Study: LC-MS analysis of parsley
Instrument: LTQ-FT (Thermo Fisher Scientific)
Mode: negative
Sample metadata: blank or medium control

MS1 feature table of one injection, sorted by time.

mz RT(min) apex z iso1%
650.0238 59.62 1.3e3 - -
480.4579 59.62 1.0e3 - -
552.5239 59.62 8.4e2 - -
330.9800 59.75 9.1e2 - -
261.1531 59.80 9.5e2 - -
230.9858 59.80 7.9e2 - -
690.6464 59.87 9.6e2 - -
1381.2630 59.87 9.0e2 - -
581.6028 59.93 1.5e3 - -
326.1879 59.93 8.7e2 - -
526.1933 60.05 1.4e3 - -
581.5951 60.12 1.7e3 - -
526.2068 60.12 1.6e3 - -
480.4501 60.12 1.2e3 - -
613.9053 60.12 1.1e3 - -
289.1844 60.12 8.7e2 - -
552.5160 60.12 8.2e2 - -
649.9939 60.18 1.3e3 - -
736.6588 60.18 9.2e2 - -
581.6080 60.30 1.5e3 - -
1381.2572 60.30 9.0e2 - -
230.9864 60.36 8.2e2 - -
526.1816 60.54 1.1e3 - -
613.8702 60.54 9.6e2 - -
480.4229 60.54 9.0e2 - -
613.8934 60.60 1.1e3 - -
736.6711 60.60 1.1e3 - -
552.5052 60.60 8.9e2 - -
581.5827 60.67 1.8e3 - -
526.1964 60.67 1.7e3 - -
650.0042 60.67 1.5e3 - -
230.9866 60.67 1.3e3 - -
480.4412 60.67 1.2e3 - -
1381.2164 60.67 8.6e2 - -
442.0069 60.67 8.1e2 - -
581.5664 60.73 1.4e3 - -
581.5850 60.79 1.7e3 - -
581.5948 61.03 1.6e3 - -
650.0161 61.10 1.5e3 - -
526.2063 61.10 1.5e3 - -
